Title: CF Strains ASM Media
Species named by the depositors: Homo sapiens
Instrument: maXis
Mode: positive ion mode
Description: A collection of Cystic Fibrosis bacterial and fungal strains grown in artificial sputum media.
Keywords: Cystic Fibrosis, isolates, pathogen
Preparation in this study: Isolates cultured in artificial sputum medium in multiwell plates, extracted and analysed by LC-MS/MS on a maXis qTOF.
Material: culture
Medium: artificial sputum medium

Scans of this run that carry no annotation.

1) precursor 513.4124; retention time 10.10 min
Ion m/z | rel. int.
513.4105 | 100
470.3636 | 17
458.2847 | 17
456.3718 | 17
425.3734 | 16
402.2377 | 17
386.8083 | 14
381.8048 | 17
354.3396 | 21
336.8251 | 19
283.2617 | 33
282.2869 | 17
274.0781 | 19
256.2928 | 19
237.1011 | 14
214.1733 | 15
164.0765 | 21
129.0993 | 15

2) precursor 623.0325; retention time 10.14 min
Ion m/z | rel. int.
623.0330 | 69
620.3684 | 25
541.0154 | 17
540.0062 | 71
477.9877 | 47
457.9765 | 23
455.9908 | 19
413.9817 | 17
370.2965 | 19
369.3131 | 35
351.9580 | 17
311.0002 | 20
265.2691 | 22
264.2669 | 26
237.2226 | 21
211.0852 | 32
133.0972 | 30
115.0865 | 100

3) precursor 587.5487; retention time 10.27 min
Ion m/z | rel. int.
587.5436 | 100
585.5628 | 8
585.3416 | 7
545.3547 | 9
531.3768 | 7
507.2833 | 6
421.2833 | 6
397.1309 | 7
358.3094 | 7
322.3224 | 9
285.2469 | 9
270.1529 | 9
243.1197 | 7
218.0775 | 8
211.0834 | 8
203.1281 | 7
176.0800 | 7
120.0812 | 7

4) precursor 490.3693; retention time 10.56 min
Ion m/z | rel. int.
490.3679 | 100
487.4169 | 11
487.3233 | 11
451.3401 | 11
433.3248 | 15
406.3267 | 9
405.3297 | 17
290.0920 | 9
280.1702 | 9
268.1703 | 9
265.1482 | 9
259.2418 | 10
239.0796 | 10
210.0883 | 14
121.1116 | 10
108.0437 | 9
107.0871 | 9
105.0704 | 9

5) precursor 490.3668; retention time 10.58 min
Ion m/z | rel. int.
490.3678 | 100
488.3637 | 12
487.3303 | 17
446.3298 | 18
433.3174 | 22
417.2462 | 11
405.3264 | 22
247.2349 | 9
206.8882 | 10
197.0717 | 12
190.0857 | 10
184.8844 | 10
179.1454 | 10
169.1389 | 12
165.1632 | 10
147.1224 | 9
135.1195 | 9
81.0721 | 14

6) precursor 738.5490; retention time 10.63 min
Ion m/z | rel. int.
738.5488 | 100
735.4531 | 10
615.4846 | 5
599.5047 | 7
575.5095 | 4
547.5131 | 4
457.6810 | 5
337.2341 | 4
301.1585 | 4
297.0708 | 6
252.0779 | 4
248.2391 | 4
184.0718 | 22
177.1184 | 4
164.0077 | 7
133.0860 | 4
115.0787 | 4
82.9297 | 4

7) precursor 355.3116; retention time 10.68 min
Ion m/z | rel. int.
355.3094 | 100
353.4054 | 4
296.2973 | 7
283.2066 | 7
269.2068 | 5
256.1342 | 5
227.1502 | 7
203.7664 | 7
187.1266 | 6
184.0691 | 6
176.0672 | 5
171.0918 | 7
169.0847 | 8
160.0809 | 8
159.0899 | 11
158.0832 | 15
120.0771 | 4
120.0422 | 12

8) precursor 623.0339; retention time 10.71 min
Ion m/z | rel. int.
623.0311 | 100
619.3795 | 40
540.0056 | 88
477.9885 | 60
475.9959 | 42
415.9755 | 32
413.9750 | 27
369.3117 | 61
352.2860 | 35
351.2996 | 79
309.2903 | 34
264.2666 | 67
254.2543 | 24
240.1076 | 24
236.2392 | 24
116.0673 | 25
115.0866 | 83
70.0549 | 24

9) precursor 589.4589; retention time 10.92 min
Ion m/z | rel. int.
587.5455 | 100
587.4160 | 11
587.2908 | 11
586.5732 | 14
549.3752 | 11
532.9870 | 13
503.3516 | 13
344.1908 | 12
342.7320 | 12
295.1963 | 11
264.2701 | 19
261.1915 | 13
255.1582 | 12
211.0778 | 13
204.1637 | 12
175.1293 | 12
172.0728 | 13
111.1150 | 13

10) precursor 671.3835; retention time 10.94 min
Ion m/z | rel. int.
671.3810 | 100
669.4636 | 8
669.3491 | 11
668.6375 | 8
587.4733 | 9
571.4769 | 7
539.4722 | 9
519.3486 | 8
389.2242 | 9
331.1217 | 10
312.2878 | 8
306.2019 | 8
301.1686 | 8
221.1352 | 9
203.1281 | 7
189.1821 | 11
187.0039 | 7
123.0840 | 11

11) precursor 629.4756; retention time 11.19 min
Ion m/z | rel. int.
629.4757 | 100
627.4847 | 8
626.5524 | 10
371.3557 | 8
370.3150 | 16
353.2894 | 11
352.2789 | 10
327.2489 | 9
289.3582 | 9
277.2238 | 9
242.2872 | 8
242.0676 | 8
227.0573 | 8
149.1305 | 9
144.1121 | 9
116.0704 | 8
115.0871 | 15
111.1215 | 11

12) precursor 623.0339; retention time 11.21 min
Ion m/z | rel. int.
623.0358 | 81
620.5072 | 31
620.3688 | 33
616.4374 | 24
540.0055 | 73
520.0158 | 23
477.9865 | 53
455.9791 | 22
370.3106 | 26
369.3105 | 57
351.3038 | 32
331.9585 | 32
316.2140 | 22
264.2689 | 22
245.9334 | 24
228.0258 | 24
190.1654 | 22
115.0875 | 100

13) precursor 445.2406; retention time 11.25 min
Ion m/z | rel. int.
445.2378 | 100
443.4649 | 12
443.3284 | 16
443.2928 | 15
442.2802 | 12
399.2305 | 37
390.2951 | 13
341.1865 | 27
311.1853 | 11
267.1551 | 11
262.1460 | 13
260.1319 | 11
249.9578 | 15
235.0880 | 16
204.0837 | 15
183.1339 | 15
175.0553 | 16
143.0683 | 14

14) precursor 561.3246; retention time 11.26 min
Ion m/z | rel. int.
561.3254 | 100
559.5730 | 10
559.5164 | 40
559.4294 | 12
559.3804 | 28
536.3734 | 11
515.3278 | 9
502.7352 | 11
501.4435 | 9
475.2905 | 9
448.1363 | 9
327.3988 | 12
310.3072 | 28
299.3013 | 10
288.1985 | 10
282.3166 | 17
282.2820 | 10
177.1603 | 9

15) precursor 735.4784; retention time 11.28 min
Ion m/z | rel. int.
733.5630 | 27
681.5233 | 16
639.6041 | 22
639.3076 | 17
615.5078 | 16
575.4969 | 24
527.2379 | 17
497.2758 | 40
403.1989 | 18
385.0821 | 17
319.2178 | 19
262.2460 | 22
242.2774 | 16
186.0916 | 19
184.0726 | 100
183.9986 | 19
182.1215 | 23
104.1067 | 22

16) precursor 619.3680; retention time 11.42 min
Ion m/z | rel. int.
619.3706 | 100
602.0117 | 24
573.3518 | 24
558.0226 | 24
542.4314 | 22
541.0093 | 29
540.0021 | 38
532.4636 | 21
477.9948 | 31
456.9910 | 31
290.0175 | 22
264.2664 | 27
262.2482 | 36
252.8706 | 22
203.9904 | 21
128.0467 | 23
115.0722 | 21
97.0995 | 24

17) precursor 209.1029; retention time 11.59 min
Ion m/z | rel. int.
196.0722 | 13
181.0795 | 9
179.0575 | 9
168.0674 | 71
166.8252 | 8
151.0693 | 13
150.0648 | 100
148.0883 | 17
142.0549 | 10
140.0484 | 8
138.0676 | 11
134.0333 | 8
124.0867 | 13
117.0593 | 11
112.0389 | 9
107.0542 | 10
96.0817 | 12
81.0416 | 8

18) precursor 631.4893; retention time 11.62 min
Ion m/z | rel. int.
631.4915 | 100
629.3753 | 30
585.4182 | 11
575.4926 | 9
572.5164 | 9
376.2631 | 10
337.2742 | 14
319.2209 | 13
318.2103 | 15
317.2018 | 14
315.3163 | 9
280.2668 | 10
276.1488 | 10
208.2168 | 9
145.0871 | 9
137.1302 | 9
123.1216 | 9
107.0830 | 10

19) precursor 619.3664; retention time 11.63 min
Ion m/z | rel. int.
619.3658 | 100
573.5082 | 18
573.3719 | 20
558.0082 | 33
540.0068 | 37
477.9907 | 24
455.9941 | 18
393.9735 | 18
352.9305 | 17
282.2737 | 19
264.2664 | 25
263.1710 | 16
262.2688 | 23
245.9331 | 19
203.9677 | 18
197.1162 | 17
188.0220 | 19
108.0189 | 17

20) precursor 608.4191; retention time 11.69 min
Ion m/z | rel. int.
608.4178 | 100
606.5170 | 8
605.5884 | 10
605.3799 | 10
533.3218 | 8
493.7731 | 8
452.2874 | 8
450.3026 | 9
284.2671 | 10
283.2623 | 16
264.2693 | 19
261.1015 | 10
249.2203 | 8
183.1377 | 9
177.1263 | 13
149.0648 | 8
147.0017 | 8
133.1051 | 9

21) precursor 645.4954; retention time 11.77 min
Ion m/z | rel. int.
643.4796 | 18
629.5146 | 9
609.4293 | 14
608.4174 | 100
576.4948 | 17
475.0182 | 11
391.2878 | 16
376.4171 | 9
336.2489 | 10
282.2702 | 10
280.1135 | 10
264.2654 | 10
261.1624 | 10
207.0853 | 9
204.0982 | 9
186.1161 | 9
137.0696 | 11
111.0856 | 12

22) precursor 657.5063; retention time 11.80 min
Ion m/z | rel. int.
657.5043 | 100
655.4921 | 24
655.3911 | 11
375.2430 | 11
341.2944 | 12
337.1573 | 11
333.9820 | 12
321.2501 | 12
319.2643 | 13
301.2929 | 12
298.2745 | 13
298.1475 | 12
273.1411 | 13
271.2324 | 14
247.2431 | 13
224.0953 | 14
174.9872 | 15
87.0435 | 14

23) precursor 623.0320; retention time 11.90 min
Ion m/z | rel. int.
623.0290 | 54
620.4055 | 70
620.3602 | 96
610.6026 | 53
540.0010 | 88
393.9734 | 81
369.3108 | 98
354.2503 | 52
351.2942 | 94
333.9497 | 52
262.2530 | 57
211.0913 | 54
168.1529 | 57
125.0660 | 56
116.0703 | 52
115.0869 | 79
95.0867 | 100
92.8745 | 54

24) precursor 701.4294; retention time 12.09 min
Ion m/z | rel. int.
701.4289 | 34
699.5477 | 16
698.8210 | 14
669.9402 | 16
605.5103 | 13
600.5167 | 13
578.5292 | 21
576.4905 | 19
563.5182 | 13
471.3785 | 13
467.2874 | 14
457.3076 | 17
314.2272 | 13
218.0135 | 12
184.0751 | 100
141.1093 | 17
120.9610 | 15
104.1030 | 13

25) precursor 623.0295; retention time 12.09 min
Ion m/z | rel. int.
623.0306 | 100
621.4489 | 82
620.9421 | 52
620.3719 | 78
619.5894 | 52
619.3726 | 64
607.5599 | 83
586.5934 | 49
575.3149 | 47
567.4230 | 54
563.5607 | 64
509.7502 | 50
370.3052 | 51
369.3087 | 60
351.3148 | 51
233.1757 | 46
148.9292 | 60
117.0857 | 58

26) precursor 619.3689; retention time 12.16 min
Ion m/z | rel. int.
619.3688 | 100
616.5827 | 27
558.0059 | 32
540.0051 | 23
477.9876 | 24
475.9941 | 32
415.9826 | 21
393.9742 | 32
391.9691 | 23
339.2338 | 21
333.2487 | 21
284.2845 | 21
280.2601 | 26
269.9408 | 21
225.9860 | 20
156.1439 | 23
150.1297 | 20
149.0988 | 27

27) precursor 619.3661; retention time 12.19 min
Ion m/z | rel. int.
619.3658 | 100
617.4547 | 10
616.5798 | 15
574.3657 | 11
573.3633 | 14
541.8671 | 11
539.9993 | 20
505.3918 | 11
477.9737 | 11
476.0677 | 11
407.6623 | 11
331.0027 | 10
290.9290 | 13
288.2161 | 11
264.9250 | 10
204.8289 | 10
157.1167 | 10
105.0359 | 10

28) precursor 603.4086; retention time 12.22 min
Ion m/z | rel. int.
603.4052 | 100
601.5161 | 13
601.4732 | 19
601.2362 | 13
600.6040 | 13
585.5524 | 13
559.3671 | 16
535.4310 | 20
335.3746 | 13
248.2389 | 13
245.0002 | 13
227.1377 | 23
211.0054 | 14
132.9835 | 15
131.0376 | 14
127.1507 | 13
99.0820 | 13
82.9387 | 14

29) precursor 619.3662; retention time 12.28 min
Ion m/z | rel. int.
619.3672 | 100
617.1961 | 25
616.5775 | 30
613.3354 | 24
587.5934 | 22
583.0199 | 21
540.3403 | 21
539.0334 | 21
477.9908 | 36
448.2882 | 32
371.1442 | 24
318.2064 | 35
311.2066 | 25
301.1616 | 20
264.2715 | 24
159.1212 | 21
132.9835 | 25
130.1629 | 28

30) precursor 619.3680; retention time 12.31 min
Ion m/z | rel. int.
619.3601 | 100
617.5146 | 18
616.5526 | 15
574.3701 | 16
573.3581 | 28
546.2238 | 18
546.1030 | 18
539.9988 | 36
519.9955 | 15
510.2730 | 18
477.9852 | 21
458.3135 | 15
455.1825 | 16
413.9745 | 16
332.2759 | 21
237.1373 | 16
218.0712 | 16
135.0013 | 17

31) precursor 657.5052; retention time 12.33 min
Ion m/z | rel. int.
657.5078 | 100
655.6709 | 11
525.3047 | 12
393.9171 | 11
374.2529 | 13
373.2386 | 11
370.2489 | 10
364.1201 | 10
353.2030 | 10
317.2004 | 11
288.1822 | 14
274.1374 | 11
270.2576 | 11
235.0792 | 10
214.2490 | 13
211.2135 | 11
209.0782 | 11
159.1188 | 13

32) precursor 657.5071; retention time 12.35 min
Ion m/z | rel. int.
657.5080 | 100
655.3206 | 7
654.9186 | 11
654.4221 | 14
653.6169 | 8
638.6003 | 8
588.4675 | 7
587.4722 | 8
501.4627 | 10
483.1027 | 8
374.2380 | 9
373.2355 | 9
351.2747 | 8
317.2072 | 28
286.1815 | 8
280.0840 | 15
197.9098 | 8
181.1813 | 7

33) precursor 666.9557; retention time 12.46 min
Ion m/z | rel. int.
665.4081 | 58
664.5837 | 56
663.4545 | 79
647.4615 | 76
592.3882 | 73
569.3594 | 56
414.1937 | 58
315.1890 | 71
300.9202 | 66
264.2643 | 100
203.1263 | 84
200.1261 | 58
186.1214 | 69
147.0932 | 58
117.0875 | 84
98.1010 | 62
87.0436 | 82
80.9467 | 60

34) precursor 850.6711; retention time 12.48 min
Ion m/z | rel. int.
850.6694 | 100
848.6791 | 10
847.6232 | 9
846.5593 | 8
807.9963 | 9
794.6167 | 8
782.5520 | 10
723.4732 | 12
668.5140 | 10
657.4942 | 8
651.4223 | 8
613.5031 | 11
512.9178 | 12
287.0022 | 10
282.9753 | 10
279.1529 | 11
276.1750 | 9
256.8117 | 10

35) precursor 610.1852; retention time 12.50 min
Ion m/z | rel. int.
420.9819 | 21
418.9955 | 39
417.0371 | 21
415.0378 | 31
400.9821 | 23
359.0323 | 21
356.0681 | 32
355.0692 | 100
344.9756 | 27
301.0565 | 25
299.0631 | 45
285.0094 | 36
283.2597 | 24
281.0515 | 32
239.0954 | 40
225.0437 | 20
167.0569 | 34
149.0437 | 23

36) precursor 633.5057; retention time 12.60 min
Ion m/z | rel. int.
633.5075 | 100
630.5540 | 17
618.5997 | 13
585.4659 | 13
563.5056 | 18
562.5173 | 23
561.5046 | 11
534.3136 | 11
466.3928 | 11
458.3145 | 14
401.9387 | 13
350.2801 | 15
342.3123 | 12
325.3236 | 12
262.2530 | 17
258.1834 | 13
226.9401 | 11
161.1311 | 14

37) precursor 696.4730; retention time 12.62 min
Ion m/z | rel. int.
664.5581 | 13
633.4966 | 15
600.6230 | 12
600.5208 | 16
598.7975 | 14
567.5119 | 12
562.4934 | 18
561.5844 | 11
561.5082 | 48
560.5002 | 100
403.2595 | 12
314.2197 | 13
268.3007 | 13
260.1582 | 13
259.8409 | 12
200.1195 | 14
107.9653 | 13
87.0417 | 23

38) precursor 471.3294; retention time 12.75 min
Ion m/z | rel. int.
471.3319 | 100
469.3773 | 12
454.8531 | 7
428.6846 | 7
428.2690 | 8
427.2711 | 9
426.2925 | 7
425.2794 | 7
405.1856 | 9
389.1227 | 7
385.1957 | 9
360.0315 | 14
358.6900 | 12
336.7998 | 12
263.2904 | 9
232.2625 | 12

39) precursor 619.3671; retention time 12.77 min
Ion m/z | rel. int.
619.3631 | 100
617.5820 | 25
617.5160 | 29
574.3605 | 30
539.9978 | 23
477.9849 | 28
409.1645 | 24
329.9617 | 29
255.2374 | 26
254.9802 | 24
241.1063 | 23
230.9970 | 43
209.1156 | 22
202.9752 | 26
193.1592 | 23
180.9442 | 25
133.0822 | 24
97.1015 | 25

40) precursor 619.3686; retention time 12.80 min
Ion m/z | rel. int.
619.3610 | 100
617.5209 | 14
617.3973 | 17
616.5828 | 15
540.0026 | 21
532.4919 | 15
477.9918 | 23
393.9754 | 15
354.9691 | 14
329.1034 | 15
319.1440 | 13
311.2845 | 13
291.2277 | 14
221.9937 | 16
220.9819 | 25
183.0645 | 14
177.1635 | 14
162.0612 | 15

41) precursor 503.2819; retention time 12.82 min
Ion m/z | rel. int.
503.2817 | 100
501.4423 | 11
501.3668 | 15
501.3512 | 16
501.1913 | 11
500.4661 | 12
458.2641 | 10
457.2751 | 18
443.1482 | 10
403.1238 | 10
401.2502 | 14
399.2379 | 15
357.2498 | 14
327.1445 | 10
308.3105 | 13
271.1705 | 12
214.0689 | 11
195.0482 | 13

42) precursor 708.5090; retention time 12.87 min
Ion m/z | rel. int.
708.4996 | 18
706.4264 | 9
665.4653 | 12
664.4531 | 17
663.4559 | 68
639.5030 | 11
608.3920 | 37
607.3917 | 100
601.2794 | 8
553.3290 | 10
552.3312 | 42
551.3241 | 66
496.2679 | 13
495.2629 | 42
439.1998 | 10
425.4343 | 9
414.7234 | 8
95.0903 | 8

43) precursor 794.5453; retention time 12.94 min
Ion m/z | rel. int.
763.0042 | 19
665.4557 | 16
664.4461 | 29
663.5847 | 15
663.4490 | 39
663.3747 | 14
608.3887 | 32
607.3914 | 22
551.3329 | 28
495.2640 | 18
323.2906 | 16
200.1251 | 14
174.0210 | 15
133.0731 | 15
132.1059 | 19
130.1596 | 100
130.0938 | 25
86.0947 | 28

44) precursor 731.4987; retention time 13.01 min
Ion m/z | rel. int.
727.4618 | 5
690.4461 | 4
689.2422 | 4
688.4441 | 29
687.8307 | 4
687.4417 | 85
686.4395 | 100
685.4396 | 11
617.6100 | 5
617.5203 | 5
588.5202 | 4
518.8240 | 4
403.7906 | 5
198.0748 | 4
189.0731 | 4
184.0748 | 6
164.0080 | 4
87.0421 | 4

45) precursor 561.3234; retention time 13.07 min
Ion m/z | rel. int.
561.3251 | 100
559.5127 | 20
559.3797 | 49
558.2485 | 10
531.1843 | 10
516.3237 | 17
515.3187 | 28
497.0114 | 10
458.4845 | 14
450.3782 | 10
442.4529 | 11
407.1843 | 11
346.1699 | 11
264.2650 | 14
258.1162 | 11
231.7747 | 11
219.0031 | 12
217.0776 | 10

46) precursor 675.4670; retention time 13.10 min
Ion m/z | rel. int.
673.6495 | 16
673.5598 | 10
672.6212 | 12
672.4356 | 14
663.4473 | 50
619.5250 | 11
617.5100 | 11
607.3895 | 51
577.5094 | 11
552.3353 | 27
551.3252 | 100
495.2639 | 84
439.2042 | 13
405.1329 | 14
395.9906 | 14
252.1596 | 10
199.1276 | 11
121.0655 | 12

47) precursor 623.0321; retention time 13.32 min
Ion m/z | rel. int.
623.0300 | 100
558.0157 | 47
542.6217 | 17
540.9996 | 15
540.0027 | 80
479.0029 | 19
477.9867 | 30
475.9869 | 26
469.8518 | 16
455.9910 | 17
393.9684 | 21
369.3117 | 24
366.2097 | 16
350.3252 | 19
188.0085 | 15
125.9947 | 15
115.0870 | 38
109.1001 | 14

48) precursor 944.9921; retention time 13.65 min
Ion m/z | rel. int.
944.9868 | 87
881.5647 | 87
805.5533 | 53
795.4075 | 82
781.3314 | 53
758.0154 | 79
756.7407 | 75
740.1868 | 67
717.7586 | 76
712.7242 | 100
586.8234 | 51
479.3608 | 48
461.8622 | 95
461.7982 | 68
439.8147 | 41
249.2956 | 54
170.9663 | 61
135.0062 | 45
